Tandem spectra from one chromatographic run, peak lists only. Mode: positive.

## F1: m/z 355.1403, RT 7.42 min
m/z;INTENSITY
151.0756;100
175.0757;34
265.1214;30
161.0608;25
293.1132;13
187.0786;13
152.0780;12
294.1241;12
306.1249;10
199.0759;10
136.0519;9
291.1002;9
262.1039;8
277.1216;8
176.0818;6
325.1418;6
275.1072;6
129.0699;5
133.0671;5
307.1237;5
305.1461;5
160.0528;5
246.1035;4
159.0780;4
310.1243;4
266.1175;4
132.0592;4
274.1009;4

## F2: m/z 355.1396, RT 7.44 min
m/z;INTENSITY
151.0753;100
175.0758;29
265.1226;24
293.1166;17
161.0604;16
187.0782;13
294.1284;12
136.0525;11
306.1271;11
152.0775;10
291.1031;9
325.1450;8
199.0763;7
129.0694;7
266.1236;6
262.1010;6
105.0687;6
133.0643;5
234.1010;5
322.1206;5
246.1010;4
261.0919;4
305.1237;4
176.0803;4
160.0519;4
277.1234;4
274.1040;4
137.0586;4

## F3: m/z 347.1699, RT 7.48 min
m/z;INTENSITY
329.1730;100
201.1266;47
229.1207;31
131.0479;31
285.1885;27
159.0787;20
257.1977;17
330.1750;15
215.1371;14
213.1036;12
202.1259;11
187.1088;11
175.0788;10
329.2947;10
258.1962;10
243.1324;10
187.0788;9
174.0774;9
173.0980;9
189.0949;8
69.0664;7
203.0705;7
230.1212;7
245.1140;7
255.1260;7
311.1642;7
103.0572;7
287.1648;7

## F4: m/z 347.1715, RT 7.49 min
m/z;INTENSITY
329.1750;100
257.1915;49
201.1281;47
330.1773;33
285.1825;31
187.1101;27
215.1051;23
229.1155;23
187.0744;20
131.0467;19
159.0821;18
191.0700;16
175.0685;15
229.1710;13
225.1320;13
215.1415;12
202.1335;12
243.1422;11
241.1474;11
185.0959;10
331.1817;10
147.0996;10
173.0934;10
163.0403;10
258.1863;10
313.1718;9
161.1009;9
69.0710;9

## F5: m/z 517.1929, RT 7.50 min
m/z;INTENSITY
151.0753;100
175.0765;59
325.1427;43
337.1470;25
152.0807;13
177.0858;12
199.0792;11
305.1163;11
176.0773;9
293.1273;9
85.0284;9
161.0595;9
187.0775;8
339.1555;8
306.1248;8
136.0539;7
294.1262;7
310.1215;7
178.0964;6
338.1422;6
265.1225;6
309.1501;5
326.1496;5
163.0327;4
69.0351;4
387.1400;4
145.0477;4
305.1687;4

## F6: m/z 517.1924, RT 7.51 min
m/z;INTENSITY
151.0762;100
175.0757;63
325.1415;58
337.1415;33
85.0295;17
326.1426;16
306.1290;15
293.1138;13
339.1529;12
161.0614;10
177.0933;10
310.1178;10
152.0769;10
199.0759;9
176.0804;9
338.1487;8
97.0290;7
187.0771;7
265.1144;6
305.1134;6
136.0503;5
153.0815;5
127.0360;4
294.1199;4
262.1020;4
262.1374;4
145.0546;4
305.1579;4

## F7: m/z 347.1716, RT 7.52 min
m/z;INTENSITY
329.1739;100
201.1262;51
285.1811;42
187.0734;24
257.1914;24
229.1256;22
271.1281;20
330.1783;19
159.0792;16
215.1033;14
213.1266;13
175.0760;12
269.1907;12
331.1783;12
269.1570;12
255.1301;12
191.0922;11
243.1349;11
69.0726;11
258.1937;11
185.0936;10
199.1116;10
243.1785;10
187.1095;10
241.1598;10
131.0504;9
225.1276;9
215.0765;9

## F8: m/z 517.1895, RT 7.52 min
m/z;INTENSITY
151.0763;100
175.0769;70
325.1429;42
337.1454;32
85.0294;16
293.1121;14
199.0782;11
177.0928;10
310.1203;10
305.1160;9
338.1494;9
326.1583;9
176.0798;9
306.1309;8
161.0605;8
187.0745;8
145.0465;7
339.1459;7
152.1101;7
97.0260;6
187.1056;5
152.0786;5
136.0501;5
294.1239;5
109.0294;4
127.0410;4
189.0979;3
193.0821;3

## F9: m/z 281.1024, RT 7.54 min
m/z;INTENSITY
133.0642;100
105.0719;42
131.0478;15
134.0702;13
79.0588;7
106.0784;5
103.0526;4
77.0381;4

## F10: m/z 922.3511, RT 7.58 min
m/z;INTENSITY
151.0766;100
133.0640;88
470.2039;61
291.1225;22
313.1263;21
471.2129;17
453.1723;16
331.1375;13
152.0811;13
169.0911;11
167.0738;7
134.0711;7
332.1514;6
292.1274;5
454.1853;5

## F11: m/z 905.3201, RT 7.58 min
m/z;INTENSITY
133.0646;100
151.0753;88
291.1230;17
313.1243;15
169.0848;13
152.0773;12
331.1743;9
134.0689;9
331.1425;7
301.1538;6
81.0646;5
314.1258;5
291.1685;4
295.1838;4
302.1345;4
453.1701;4
292.1256;4
332.1371;4
123.0789;3
325.0952;3

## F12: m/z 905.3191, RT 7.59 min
m/z;INTENSITY
133.0641;100
151.0769;97
313.1268;13
152.0802;12
331.1337;10
291.1187;7
134.0664;7
105.0666;7
169.0921;6
463.1869;6
314.1363;5
292.1202;5
301.1322;5
542.1566;5
585.2225;5
123.0786;4
283.1267;4
586.2447;4

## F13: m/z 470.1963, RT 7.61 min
m/z;INTENSITY
151.0757;100
133.0643;36
105.0694;23
123.0807;15
152.0832;12
134.0650;7
95.0834;6
169.0804;5
127.0352;5
184.0732;5
313.1310;5

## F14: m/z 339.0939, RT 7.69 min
m/z;INTENSITY
177.0537;100
145.0298;31
178.0629;16
68.9912;5
97.0334;5

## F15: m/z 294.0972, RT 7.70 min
m/z;INTENSITY
164.0694;100
131.0488;51
165.0751;15
103.0513;10
146.0557;4

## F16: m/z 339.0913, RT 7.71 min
m/z;INTENSITY
177.0561;100
145.0303;23
178.0568;11
97.0262;8
117.0362;7
195.0661;6
81.0336;5
89.0366;5

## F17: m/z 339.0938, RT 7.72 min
m/z;INTENSITY
177.0544;100
145.0299;32
178.0559;12
257.1177;8
203.0659;8
119.0403;6
149.0600;6
279.1211;6
146.0422;5
179.0728;5

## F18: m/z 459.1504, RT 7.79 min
m/z;INTENSITY
121.0648;100
149.0594;70
103.0546;60
131.0494;59
93.0698;23
122.0683;9
150.0636;7
132.0521;7
91.0540;6
104.0581;5
79.0550;4
279.1025;4
77.0384;3
85.0301;2

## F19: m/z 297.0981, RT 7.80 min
m/z;INTENSITY
103.0544;100
121.0644;88
93.0697;78
131.0493;78
91.0547;38
77.0398;17
132.0491;14
149.0576;13
79.0548;11
122.0731;9
164.0690;8
104.0607;7
95.0526;6
65.0523;4
94.0756;4

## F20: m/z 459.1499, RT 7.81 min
m/z;INTENSITY
121.0652;100
149.0599;70
103.0545;55
131.0494;55
93.0700;20
122.0691;8
150.0629;7
79.0544;6
132.0533;5
104.0588;4
91.0543;3
77.0383;3
279.1030;2
85.0286;2

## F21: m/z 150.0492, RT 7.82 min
m/z;INTENSITY
77.0385;100
103.0536;79
91.0539;66
131.0470;15
93.0689;11
65.0391;10
104.0573;10
95.0473;9
92.0570;9
79.0520;9
78.0432;8
105.0424;7
121.0720;5
53.0401;4

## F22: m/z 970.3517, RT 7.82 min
m/z;INTENSITY
297.1150;100
459.1659;99
460.1672;26
149.0581;19
279.1015;19
494.1937;18
298.1217;17
461.1751;9
495.2109;6
299.1649;5
131.0472;5
441.1516;4
103.0569;4
495.2872;3
280.1043;3
299.1201;3

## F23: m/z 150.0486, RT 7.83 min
m/z;INTENSITY
77.0374;100
103.0536;96
91.0541;66
95.0500;24
105.0453;19
78.0440;16
131.0495;14
79.0543;13
93.0711;10
102.0491;6
81.0334;6
104.0585;6
121.0657;5

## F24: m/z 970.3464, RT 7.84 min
m/z;INTENSITY
297.1132;100
459.1631;92
460.1646;36
494.1997;33
279.1042;26
298.1136;25
149.0606;23
280.0953;6
495.1953;6
461.1603;4
131.0450;4
441.1507;3
121.0653;3
180.0798;2
442.5303;2

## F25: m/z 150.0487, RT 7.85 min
m/z;INTENSITY
77.0391;100
103.0550;89
91.0541;76
78.0429;13
93.0703;9
92.0575;7
95.0500;7
131.0480;7
79.0542;6
104.0553;6
105.0454;6
102.0439;5
121.0647;4

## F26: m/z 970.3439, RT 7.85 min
m/z;INTENSITY
459.1627;100
297.1111;87
460.1655;29
279.0998;23
494.1989;20
149.0588;16
298.1218;14
461.1674;5
150.0646;5
121.0649;4
495.2136;4
280.1047;4
494.3463;3
131.0454;3
441.1163;3
441.2160;2

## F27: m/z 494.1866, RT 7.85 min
m/z;INTENSITY
149.0607;100
131.0501;87
121.0658;64
103.0541;41
279.0995;33
150.0624;12
297.1072;10
93.0715;9
132.0547;7
280.1116;6
91.0532;3
101.0176;3
122.0659;3

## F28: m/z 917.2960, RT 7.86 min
m/z;INTENSITY
297.1116;100
149.0604;95
279.0991;62
131.0480;32
298.1156;23
459.1745;17
121.0655;15
280.0995;10
150.0654;8
460.1676;8
103.0536;7
293.1034;6
132.0543;6
441.1404;5
173.0428;4
93.0673;4
279.2346;4
122.0660;4
335.0927;4
305.1932;3
219.0499;3
299.1178;3
265.0942;3

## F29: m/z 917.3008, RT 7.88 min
m/z;INTENSITY
149.0582;100
297.1116;98
279.1044;69
131.0489;37
298.1159;21
459.1643;16
121.0664;15
293.0979;13
280.1034;10
321.1400;7
460.1517;6
103.0685;6
150.0603;6
219.0548;6
441.1547;6
621.3486;5
413.2150;4
191.0549;4
461.2165;4

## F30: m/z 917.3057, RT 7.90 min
m/z;INTENSITY
149.0589;100
297.1108;98
279.0993;60
131.0500;46
298.1138;17
459.1695;16
121.0669;15
280.1077;15
293.1019;11
103.0532;7
460.1525;6
265.1011;5
132.0514;5
445.9680;5
150.0691;5
413.1363;5
460.2104;5
459.2806;5
487.1625;5
275.0932;5
441.1525;5
413.2965;4
428.1461;4
465.6772;4
561.2275;4

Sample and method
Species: Eremophila neglecta
Acquired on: micrOTOF-Q II
Setting: eremean
Phylogenetic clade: h
Material: leaf extract
Dataset: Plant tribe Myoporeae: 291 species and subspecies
